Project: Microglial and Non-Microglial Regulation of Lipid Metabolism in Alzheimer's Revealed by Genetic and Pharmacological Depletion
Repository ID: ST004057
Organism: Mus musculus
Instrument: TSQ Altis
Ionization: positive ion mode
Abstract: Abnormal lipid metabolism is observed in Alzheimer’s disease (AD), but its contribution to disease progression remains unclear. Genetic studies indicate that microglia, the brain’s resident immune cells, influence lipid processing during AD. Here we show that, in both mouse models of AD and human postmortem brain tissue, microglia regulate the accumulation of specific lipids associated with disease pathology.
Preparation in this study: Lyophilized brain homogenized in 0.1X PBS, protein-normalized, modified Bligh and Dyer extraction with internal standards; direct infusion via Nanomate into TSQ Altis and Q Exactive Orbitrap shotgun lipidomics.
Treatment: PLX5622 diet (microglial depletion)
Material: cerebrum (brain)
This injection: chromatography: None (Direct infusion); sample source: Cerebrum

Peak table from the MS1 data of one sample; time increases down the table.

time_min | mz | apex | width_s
12.08 | 551.2 | 3.4e5 | 11
12.08 | 622.9 | 3.3e5 | 6
12.09 | 711.9 | 4.3e5 | 6
12.09 | 890.3 | 3.1e5 | 151
12.09 | 620.9 | 2.9e5 | 128
12.11 | 676.2 | 3.4e5 | 131
12.11 | 956.6 | 3.0e5 | 146
12.11 | 991.5 | 2.9e5 | 137
12.13 | 687.3 | 3.6e5 | 139
12.13 | 507.4 | 3.0e5 | 9
12.16 | 599.3 | 5.2e5 | 22
12.16 | 691.5 | 4.1e5 | 158
12.16 | 919.6 | 3.3e5 | 333
12.16 | 932.9 | 3.1e5 | 21
12.18 | 637.0 | 3.6e5 | 10
12.19 | 874.1 | 3.2e5 | 133
12.21 | 602.3 | 3.0e5 | 13
12.23 | 728.6 | 3.2e5 | 163
12.24 | 871.3 | 3.8e5 | 8
12.24 | 687.2 | 3.1e5 | 28
12.24 | 898.0 | 3.1e5 | 20
12.26 | 534.9 | 3.6e5 | 7
12.26 | 717.3 | 3.3e5 | 153
12.26 | 719.4 | 3.1e5 | 24
12.26 | 977.7 | 3.0e5 | 202
12.26 | 937.4 | 2.9e5 | 23
12.28 | 872.8 | 3.6e5 | 12
12.29 | 934.7 | 3.3e5 | 25
12.29 | 891.5 | 3.2e5 | 17
12.29 | 959.4 | 2.9e5 | 35
12.31 | 572.8 | 3.5e5 | 14
12.31 | 972.1 | 2.9e5 | 11
12.33 | 869.9 | 3.4e5 | 23
12.33 | 718.3 | 2.9e5 | 11
12.34 | 912.3 | 3.3e5 | 14
12.34 | 857.9 | 3.2e5 | 17
12.34 | 932.4 | 3.2e5 | 167
12.36 | 651.7 | 3.9e5 | 11
12.36 | 639.4 | 3.1e5 | 222
12.36 | 637.1 | 3.0e5 | 16
12.38 | 949.6 | 3.1e5 | 40
12.38 | 689.7 | 3.0e5 | 38
12.41 | 675.5 | 8.4e5 | 12
12.41 | 603.5 | 3.3e5 | 20
12.43 | 925.8 | 3.2e5 | 19
12.43 | 927.4 | 3.1e5 | 25
12.46 | 595.7 | 3.4e5 | 8
12.46 | 537.1 | 3.4e5 | 5
12.46 | 637.4 | 3.3e5 | 202
12.46 | 982.2 | 3.2e5 | 6
12.46 | 902.7 | 3.2e5 | 32
12.46 | 604.4 | 3.0e5 | 176
12.48 | 948.6 | 3.3e5 | 418
12.49 | 777.4 | 8.5e5 | 6
12.49 | 729.6 | 3.7e5 | 186
12.49 | 908.5 | 3.4e5 | 26
12.49 | 922.7 | 2.9e5 | 13
12.49 | 935.3 | 2.9e5 | 186
12.49 | 942.4 | 2.9e5 | 45
12.51 | 749.3 | 9.3e5 | 210
12.51 | 913.9 | 6.1e5 | 23
12.51 | 691.3 | 4.6e5 | 33
12.51 | 930.8 | 2.9e5 | 11
12.53 | 936.2 | 2.9e5 | 9
12.53 | 602.7 | 2.9e5 | 16
12.54 | 746.7 | 1.2e6 | 6
12.56 | 750.3 | 7.8e5 | 33
12.58 | 867.6 | 3.5e5 | 205
12.58 | 963.0 | 3.2e5 | 14
12.59 | 928.2 | 3.0e5 | 30
12.59 | 657.2 | 3.0e5 | 10
12.59 | 945.8 | 2.9e5 | 9
12.61 | 721.2 | 3.2e5 | 15
12.63 | 707.1 | 3.7e5 | 7
12.63 | 977.5 | 2.9e5 | 20
12.64 | 897.8 | 4.2e5 | 8
12.66 | 729.3 | 3.7e5 | 11
12.66 | 878.9 | 3.4e5 | 22
12.68 | 704.7 | 3.8e5 | 7
12.69 | 976.8 | 3.4e5 | 33
12.69 | 928.8 | 3.1e5 | 37
12.69 | 959.7 | 2.9e5 | 22
12.71 | 898.9 | 4.2e5 | 16
12.71 | 867.9 | 3.6e5 | 7
12.74 | 717.2 | 3.1e5 | 24
12.76 | 895.6 | 3.7e5 | 24
12.79 | 980.5 | 3.0e5 | 38
12.81 | 530.1 | 3.7e5 | 13
12.81 | 565.1 | 3.1e5 | 23
12.81 | 905.2 | 2.9e5 | 6
12.83 | 647.5 | 3.1e5 | 211
12.83 | 924.7 | 3.0e5 | 9
12.84 | 691.2 | 3.5e5 | 20
12.84 | 939.6 | 3.1e5 | 47
12.86 | 605.1 | 3.0e5 | 6
12.86 | 873.8 | 2.9e5 | 17
12.89 | 615.8 | 3.1e5 | 19
12.89 | 944.2 | 3.0e5 | 11
12.89 | 574.8 | 3.0e5 | 16
12.93 | 687.6 | 3.8e5 | 43
